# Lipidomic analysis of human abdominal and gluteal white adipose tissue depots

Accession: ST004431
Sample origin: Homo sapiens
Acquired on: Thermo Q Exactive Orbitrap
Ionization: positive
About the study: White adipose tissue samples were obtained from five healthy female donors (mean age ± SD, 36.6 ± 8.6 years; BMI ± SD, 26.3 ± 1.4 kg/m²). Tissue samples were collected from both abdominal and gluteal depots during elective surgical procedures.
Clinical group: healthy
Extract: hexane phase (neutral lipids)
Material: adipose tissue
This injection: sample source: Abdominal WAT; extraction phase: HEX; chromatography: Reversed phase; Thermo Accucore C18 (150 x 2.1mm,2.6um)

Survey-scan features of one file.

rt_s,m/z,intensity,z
1540,889.805,1.1e5,-
1542,442.371,1.4e5,-
1542,740.677,1.2e5,-
1542,644.495,1.2e5,-
1548,918.887,9.2e5,1
1548,923.842,4.8e5,1
1548,1023.873,3.0e5,1
1548,651.868,1.4e5,-
1548,319.285,1.2e5,-
1548,637.562,1.1e5,-
1548,767.696,1.0e5,-
1550,951.873,1.6e6,1
1550,877.729,2.1e5,-
1550,851.714,2.0e5,1
1550,647.635,1.7e5,-
1550,252.051,1.0e5,-
1553,358.201,1.4e5,-
1558,898.861,1.7e5,-
1558,1187.092,1.6e5,1
1558,626.846,1.2e5,-
1558,431.918,1.1e5,-
1561,1071.045,2.2e5,1
1561,1149.091,1.7e5,-
1564,957.827,5.0e5,1
1564,997.859,2.5e5,-
1564,903.747,1.3e5,-
1564,750.795,1.1e5,-
1564,404.302,1.0e5,-
1569,1123.075,2.9e5,1
1569,948.893,2.7e5,1
1569,1161.077,1.5e5,-
1569,479.263,1.1e5,-
1569,651.337,1.1e5,-
1572,1042.976,1.0e6,1
1572,1037.889,7.4e5,1
1572,436.343,4.8e5,1
1572,1047.931,3.4e5,1
1572,828.715,2.2e5,-
1572,363.311,8.3e4,-
1575,960.936,1.7e5,-
